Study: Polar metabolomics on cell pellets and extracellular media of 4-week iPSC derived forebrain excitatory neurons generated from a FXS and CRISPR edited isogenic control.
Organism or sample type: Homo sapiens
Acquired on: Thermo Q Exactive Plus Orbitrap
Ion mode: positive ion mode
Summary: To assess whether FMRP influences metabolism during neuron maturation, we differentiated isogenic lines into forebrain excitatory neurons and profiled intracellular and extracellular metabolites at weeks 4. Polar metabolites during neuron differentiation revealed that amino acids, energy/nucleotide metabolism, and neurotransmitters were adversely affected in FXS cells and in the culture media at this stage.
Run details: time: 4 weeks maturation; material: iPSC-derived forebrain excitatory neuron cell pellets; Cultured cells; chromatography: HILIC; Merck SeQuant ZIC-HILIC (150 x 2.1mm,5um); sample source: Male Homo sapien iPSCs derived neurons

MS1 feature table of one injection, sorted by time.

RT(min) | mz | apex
11.91 | 126.103 | 3.4e4
11.93 | 87.092 | 1.0e6
11.93 | 212.212 | 4.9e4
11.93 | 238.180 | 4.9e4
11.93 | 389.345 | 4.4e4
11.93 | 195.138 | 4.2e4
11.93 | 302.966 | 4.2e4
11.93 | 170.081 | 3.9e4
11.93 | 132.056 | 3.3e4
11.96 | 254.175 | 5.5e4
11.96 | 354.036 | 5.3e4
11.96 | 168.113 | 4.2e4
11.96 | 168.066 | 4.0e4
11.96 | 200.237 | 4.0e4
11.96 | 214.217 | 3.4e4
11.98 | 136.112 | 5.7e4
11.98 | 126.076 | 3.0e4
12.01 | 87.092 | 9.8e5
12.01 | 89.080 | 3.1e5
12.01 | 242.999 | 1.0e5
12.01 | 206.055 | 7.4e4
12.01 | 140.021 | 4.3e4
12.03 | 90.092 | 9.8e5
12.03 | 70.066 | 4.8e5
12.03 | 164.930 | 4.6e5
12.03 | 137.060 | 2.1e5
12.03 | 222.921 | 1.0e5
12.03 | 178.059 | 9.6e4
12.03 | 329.218 | 9.6e4
12.03 | 322.965 | 6.9e4
12.03 | 187.144 | 5.7e4
12.03 | 313.176 | 5.5e4
12.03 | 398.265 | 5.4e4
12.03 | 168.102 | 5.0e4
12.03 | 108.045 | 5.0e4
12.03 | 209.165 | 3.7e4
12.05 | 137.080 | 1.7e5
12.05 | 223.955 | 1.6e5
12.05 | 137.122 | 1.3e5
12.05 | 144.928 | 1.2e5
12.05 | 137.018 | 1.1e5
12.05 | 284.889 | 7.2e4
12.05 | 210.149 | 3.5e4
12.08 | 137.077 | 6.6e5
12.08 | 128.954 | 5.5e5
12.08 | 94.066 | 4.2e5
12.08 | 217.950 | 1.1e5
12.08 | 205.004 | 6.2e4
12.08 | 165.071 | 5.5e4
12.08 | 115.051 | 5.1e4
12.08 | 198.128 | 5.0e4
12.08 | 244.902 | 4.7e4
12.08 | 226.904 | 4.6e4
12.08 | 206.190 | 3.8e4
12.10 | 220.925 | 2.7e5
12.10 | 93.057 | 1.1e5
12.10 | 239.932 | 8.2e4
12.10 | 82.014 | 6.3e4
12.10 | 309.227 | 6.3e4
12.10 | 75.094 | 5.4e4
12.10 | 164.070 | 5.0e4
12.10 | 325.903 | 4.9e4
12.10 | 119.061 | 4.5e4
12.10 | 183.102 | 3.6e4
12.13 | 138.068 | 7.9e5
12.13 | 242.907 | 9.7e4
12.13 | 120.973 | 8.3e4
12.13 | 186.944 | 7.7e4
12.13 | 383.217 | 5.6e4
12.13 | 167.093 | 4.3e4
12.13 | 150.027 | 4.0e4
12.13 | 297.242 | 3.9e4
12.13 | 97.065 | 3.8e4
12.15 | 203.007 | 3.5e5
12.15 | 186.912 | 1.0e5
12.15 | 133.076 | 8.9e4
12.15 | 163.098 | 5.9e4
12.15 | 330.073 | 5.3e4
12.15 | 157.989 | 5.2e4
12.15 | 359.916 | 5.0e4
12.15 | 153.077 | 4.1e4
12.15 | 163.033 | 3.6e4
12.17 | 137.067 | 7.4e5
12.17 | 160.076 | 4.2e5
12.17 | 201.973 | 1.7e5
12.17 | 255.098 | 1.1e5
12.17 | 206.067 | 6.8e4
12.17 | 582.272 | 5.0e4
12.17 | 122.060 | 4.9e4
12.17 | 257.153 | 4.2e4
12.17 | 185.165 | 4.2e4
12.17 | 75.064 | 4.1e4
12.20 | 102.067 | 6.2e4
12.20 | 389.345 | 5.9e4
12.20 | 135.117 | 4.7e4
12.20 | 232.170 | 4.6e4
12.22 | 137.082 | 2.8e5
12.22 | 123.081 | 5.5e4
12.22 | 107.071 | 5.0e4
12.22 | 145.986 | 4.8e4
12.22 | 340.268 | 4.6e4
12.22 | 365.207 | 4.6e4
12.25 | 325.160 | 2.2e5
12.25 | 122.081 | 1.9e5
12.25 | 215.158 | 5.6e4
12.25 | 221.074 | 4.8e4
12.25 | 195.113 | 4.5e4
12.27 | 90.092 | 1.0e6
12.27 | 152.057 | 8.7e4
12.27 | 347.142 | 7.6e4
12.27 | 487.213 | 5.9e4
12.27 | 223.169 | 5.5e4
12.27 | 200.165 | 5.1e4
12.30 | 486.000 | 8.1e4
12.30 | 237.196 | 6.8e4
12.30 | 105.034 | 5.5e4
12.30 | 127.123 | 5.0e4
12.30 | 314.269 | 4.8e4
12.30 | 198.185 | 4.2e4
12.32 | 365.105 | 1.6e5
12.34 | 86.097 | 7.6e5
12.34 | 388.023 | 1.5e5
12.34 | 177.102 | 9.5e4
12.34 | 464.005 | 6.7e4
12.34 | 133.086 | 5.6e4
12.34 | 205.086 | 5.6e4
12.34 | 107.086 | 5.3e4
12.34 | 112.040 | 4.5e4
12.37 | 366.041 | 6.1e5
12.37 | 247.178 | 1.1e5
12.37 | 464.019 | 1.1e5
12.37 | 147.106 | 7.1e4
12.37 | 215.094 | 6.0e4
12.37 | 150.091 | 5.9e4
12.37 | 81.070 | 5.9e4
12.37 | 88.079 | 5.1e4
12.37 | 212.212 | 4.9e4
12.37 | 105.070 | 4.7e4
12.37 | 297.242 | 3.8e4
12.39 | 382.015 | 1.1e5
12.39 | 442.023 | 8.8e4
12.39 | 289.053 | 4.3e4
12.42 | 303.203 | 1.3e5
12.42 | 258.110 | 7.9e4
12.42 | 209.138 | 5.7e4
12.42 | 198.128 | 5.4e4
12.42 | 703.081 | 5.0e4
12.42 | 326.280 | 5.0e4
12.42 | 403.997 | 4.4e4
12.44 | 360.033 | 8.1e5
12.44 | 665.129 | 5.3e5
12.44 | 276.071 | 3.8e5
12.44 | 284.197 | 2.5e5
12.44 | 212.055 | 1.9e5
12.44 | 385.073 | 1.8e5
12.44 | 147.118 | 9.0e4
12.44 | 565.168 | 8.4e4
12.44 | 167.118 | 5.7e4
12.44 | 228.171 | 4.5e4
12.46 | 468.182 | 5.1e5
12.46 | 286.056 | 3.1e5
12.46 | 194.045 | 2.2e5
12.46 | 428.276 | 1.9e5
12.46 | 156.102 | 9.6e4
12.46 | 436.342 | 8.8e4
12.46 | 709.089 | 8.0e4
12.46 | 160.097 | 7.4e4
12.46 | 240.050 | 7.2e4
12.46 | 197.129 | 6.0e4
12.46 | 162.113 | 5.7e4
12.46 | 167.090 | 4.9e4
12.46 | 206.190 | 4.6e4
12.46 | 309.165 | 4.3e4
12.46 | 182.081 | 3.9e4
12.49 | 153.133 | 9.8e5
12.49 | 191.103 | 8.1e5
12.49 | 136.107 | 5.6e5
12.49 | 687.111 | 3.0e5
12.49 | 194.085 | 3.0e5
12.49 | 258.061 | 2.2e5
12.49 | 173.129 | 1.9e5
12.49 | 555.147 | 1.5e5
12.49 | 280.169 | 1.0e5
12.49 | 212.106 | 9.2e4
12.49 | 407.054 | 8.3e4
12.49 | 490.151 | 7.8e4
12.49 | 401.050 | 6.8e4
12.49 | 168.069 | 6.6e4
12.49 | 186.197 | 6.0e4
12.49 | 113.060 | 5.9e4
12.49 | 167.107 | 5.3e4
12.49 | 268.212 | 4.7e4
12.49 | 110.097 | 4.4e4
12.49 | 157.074 | 4.4e4
12.51 | 198.124 | 9.3e4
12.51 | 214.099 | 9.1e4
12.51 | 170.097 | 8.3e4
12.51 | 257.153 | 7.7e4
12.51 | 174.149 | 4.9e4
12.51 | 160.116 | 4.4e4
12.54 | 368.221 | 7.0e5
12.54 | 104.071 | 6.4e5
12.54 | 89.098 | 2.4e5
12.54 | 112.076 | 2.2e5
12.54 | 74.099 | 8.0e4
12.54 | 212.084 | 7.6e4
12.54 | 237.196 | 7.0e4
12.54 | 281.164 | 6.0e4
12.54 | 159.076 | 5.6e4
12.54 | 127.123 | 5.1e4
12.54 | 182.024 | 4.5e4
12.54 | 167.154 | 4.2e4
12.56 | 100.113 | 1.1e6
12.56 | 358.201 | 7.7e5
12.56 | 129.102 | 7.6e5
12.56 | 226.086 | 7.3e4
12.56 | 79.042 | 7.1e4
12.56 | 152.057 | 7.0e4
12.56 | 187.108 | 6.1e4
12.56 | 270.148 | 5.8e4
12.56 | 315.188 | 5.7e4
12.56 | 240.143 | 4.7e4
12.56 | 254.175 | 4.7e4
12.56 | 144.077 | 4.5e4
12.58 | 90.092 | 1.1e6
12.58 | 83.061 | 7.9e5
12.58 | 136.062 | 7.1e5
12.58 | 98.072 | 5.1e5
12.58 | 209.075 | 1.2e5
12.58 | 101.108 | 1.1e5
12.58 | 271.144 | 9.6e4
12.58 | 289.053 | 8.2e4
12.58 | 171.077 | 5.4e4
12.58 | 303.214 | 5.3e4
12.61 | 97.076 | 6.3e5
12.61 | 191.077 | 4.1e5
12.61 | 124.087 | 3.9e5
12.61 | 169.095 | 3.4e5
12.61 | 251.135 | 1.2e5
12.61 | 311.035 | 1.1e5
12.61 | 87.056 | 1.1e5
12.61 | 151.087 | 1.0e5
12.61 | 260.072 | 8.4e4
12.61 | 208.170 | 6.7e4
12.61 | 181.097 | 6.5e4
12.61 | 178.086 | 6.2e4
12.61 | 172.112 | 5.9e4
12.61 | 96.056 | 5.7e4
12.61 | 147.102 | 5.7e4
12.61 | 207.051 | 3.7e4
12.63 | 128.071 | 6.8e5
12.63 | 82.066 | 1.1e5
12.63 | 289.041 | 8.3e4
12.63 | 267.059 | 8.0e4
12.63 | 200.128 | 5.7e4
12.63 | 195.088 | 5.4e4
12.63 | 249.067 | 5.3e4
12.63 | 114.105 | 4.2e4
12.66 | 74.061 | 8.7e5
12.66 | 73.077 | 3.1e5
12.66 | 250.051 | 1.9e5
12.66 | 99.092 | 1.8e5
12.66 | 231.069 | 9.7e4
12.66 | 210.109 | 9.0e4
12.66 | 85.040 | 6.1e4
12.66 | 168.113 | 5.6e4
12.66 | 387.018 | 5.5e4
12.66 | 139.098 | 5.3e4
12.66 | 135.067 | 4.5e4
12.66 | 126.103 | 4.3e4
12.68 | 123.092 | 9.0e4
12.68 | 94.046 | 6.1e4
12.68 | 193.108 | 5.7e4
12.68 | 155.093 | 4.9e4
12.68 | 177.113 | 4.9e4
12.68 | 191.093 | 4.5e4
12.68 | 266.079 | 4.3e4
12.68 | 112.059 | 3.6e4
12.70 | 96.081 | 7.6e5
12.70 | 158.922 | 7.5e4
12.70 | 112.040 | 6.7e4
12.70 | 165.102 | 6.6e4
12.70 | 178.098 | 4.8e4
12.70 | 117.139 | 4.7e4
12.70 | 226.180 | 4.5e4
12.73 | 90.092 | 1.1e6
12.73 | 124.044 | 8.7e4
12.73 | 128.144 | 6.4e4
12.73 | 188.092 | 5.8e4
12.73 | 164.093 | 5.5e4
12.73 | 340.884 | 5.4e4
12.75 | 70.066 | 5.8e5
12.75 | 262.907 | 1.8e5
12.75 | 183.975 | 1.6e5
12.75 | 272.186 | 5.6e4
12.75 | 181.108 | 5.1e4
12.75 | 205.004 | 3.7e4
12.78 | 300.892 | 9.3e4
12.78 | 159.077 | 3.9e4
12.80 | 714.474 | 8.2e4
12.80 | 121.076 | 6.8e4
12.80 | 150.092 | 5.1e4
12.80 | 303.921 | 5.0e4
12.82 | 112.087 | 4.0e5
12.82 | 714.725 | 1.5e5
12.82 | 142.098 | 5.9e4
12.82 | 238.180 | 5.3e4
12.82 | 150.066 | 4.7e4
12.82 | 106.053 | 4.3e4
12.85 | 205.086 | 6.0e4
12.85 | 165.071 | 6.0e4
12.85 | 98.080 | 5.5e4
12.85 | 182.024 | 4.6e4
12.85 | 145.934 | 4.2e4
12.85 | 199.176 | 3.8e4
12.87 | 175.107 | 1.5e5
12.87 | 160.181 | 5.6e4
12.90 | 118.087 | 1.1e6
12.90 | 86.097 | 6.8e5
12.90 | 175.132 | 1.3e5
12.90 | 714.642 | 1.2e5
12.90 | 198.113 | 1.0e5
12.90 | 340.259 | 9.6e4
12.90 | 168.123 | 5.9e4
12.90 | 133.076 | 5.7e4
12.90 | 340.268 | 5.4e4
12.90 | 164.107 | 4.5e4
12.92 | 157.108 | 1.1e5
12.92 | 779.608 | 9.6e4
12.92 | 714.558 | 9.2e4
12.92 | 317.047 | 8.3e4
12.92 | 186.197 | 7.1e4
12.92 | 201.160 | 5.5e4
12.92 | 309.227 | 4.7e4
12.92 | 188.092 | 4.6e4
12.94 | 96.081 | 8.0e5
12.94 | 396.227 | 2.3e5
12.94 | 779.518 | 1.8e5
12.94 | 153.066 | 8.3e4
12.94 | 339.042 | 8.0e4
12.94 | 83.050 | 6.8e4
12.94 | 392.226 | 6.2e4
12.94 | 121.076 | 5.7e4
12.94 | 400.244 | 5.6e4
12.94 | 212.165 | 5.0e4
12.94 | 192.175 | 4.4e4
12.94 | 314.269 | 4.4e4
12.94 | 164.071 | 4.3e4
12.97 | 180.136 | 3.2e5
12.97 | 349.230 | 2.0e5
12.97 | 317.060 | 1.9e5
12.97 | 295.078 | 1.2e5
12.97 | 301.147 | 1.0e5
12.97 | 167.154 | 6.8e4
12.97 | 286.958 | 6.6e4
12.97 | 284.961 | 6.0e4
12.97 | 339.029 | 5.8e4
12.97 | 182.118 | 5.3e4
12.97 | 127.123 | 5.3e4
12.97 | 179.118 | 3.9e4
12.99 | 386.207 | 9.7e5
12.99 | 158.093 | 6.4e5
12.99 | 70.066 | 6.1e5
12.99 | 203.121 | 1.1e5
12.99 | 286.310 | 6.5e4
12.99 | 168.069 | 6.0e4
12.99 | 188.129 | 5.9e4
12.99 | 779.881 | 5.6e4
12.99 | 131.101 | 4.7e4
12.99 | 200.165 | 4.6e4
13.02 | 219.109 | 6.0e5
13.02 | 175.127 | 5.4e5
13.02 | 175.109 | 2.7e5
13.02 | 179.090 | 1.6e5
13.02 | 237.081 | 1.3e5
13.02 | 182.136 | 1.0e5
13.02 | 175.144 | 7.9e4
13.02 | 259.075 | 6.7e4
13.02 | 114.105 | 5.3e4
13.02 | 215.158 | 5.2e4
13.02 | 164.113 | 4.7e4
13.02 | 181.122 | 4.5e4
13.02 | 121.088 | 4.3e4
13.04 | 118.087 | 9.8e5
13.04 | 177.123 | 2.5e5
13.04 | 230.125 | 1.9e5
13.04 | 238.115 | 1.8e5
13.04 | 175.103 | 1.7e5
13.04 | 371.212 | 1.3e5
13.04 | 157.109 | 1.2e5
13.04 | 100.040 | 1.1e5
13.04 | 180.102 | 8.6e4
13.04 | 279.093 | 7.7e4
13.04 | 114.103 | 7.3e4
13.04 | 129.055 | 7.3e4
13.04 | 254.092 | 6.9e4
13.04 | 172.112 | 6.4e4
13.04 | 241.065 | 6.2e4
13.04 | 373.055 | 6.1e4
13.04 | 235.057 | 5.9e4
